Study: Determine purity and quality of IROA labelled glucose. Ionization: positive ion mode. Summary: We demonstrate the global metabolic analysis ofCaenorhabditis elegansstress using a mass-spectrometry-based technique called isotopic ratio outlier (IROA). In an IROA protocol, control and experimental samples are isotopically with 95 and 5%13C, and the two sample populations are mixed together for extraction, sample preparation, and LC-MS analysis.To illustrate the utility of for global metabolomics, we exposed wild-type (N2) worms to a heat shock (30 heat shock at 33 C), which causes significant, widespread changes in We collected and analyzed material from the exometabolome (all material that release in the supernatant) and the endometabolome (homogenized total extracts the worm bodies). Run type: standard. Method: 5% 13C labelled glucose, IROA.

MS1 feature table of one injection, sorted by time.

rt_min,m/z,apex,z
2.62,100.039,3.8e5,-
2.62,82.023,1.5e5,-
2.62,94.066,1.5e5,-
2.62,143.034,1.3e5,-
2.62,166.061,4.0e5,-
2.62,120.065,3.3e5,-
2.62,131.107,1.6e5,-
2.62,133.055,1.6e5,-
2.62,171.084,1.5e5,-
2.62,173.052,1.4e5,-
2.63,102.128,1.6e5,-
2.63,257.147,1.5e5,-
2.63,167.029,1.5e5,-
2.63,105.046,1.5e5,-
2.64,139.531,1.8e5,-
2.64,176.073,1.5e5,-
2.64,102.055,1.3e5,-
2.64,169.086,1.3e5,-
2.65,128.071,1.8e5,-
2.65,133.043,1.7e5,-
2.65,124.076,1.4e5,-
2.65,102.042,1.4e5,-
2.65,126.956,1.4e5,-
2.66,196.154,5.9e5,-
2.66,83.537,1.6e5,-
2.66,413.266,1.4e5,-
2.66,136.051,2.8e5,-
2.66,184.100,1.7e5,-
2.66,224.044,1.7e5,-
2.66,208.944,1.6e5,-
2.66,116.534,1.5e5,-
2.66,185.983,1.4e5,-
2.66,197.075,1.3e5,-
2.67,74.069,5.1e5,-
2.67,99.034,1.8e5,-
2.67,712.235,1.8e5,-
2.67,100.932,1.7e5,-
2.68,151.075,4.3e5,-
2.68,223.094,1.7e5,-
2.68,145.086,1.6e5,-
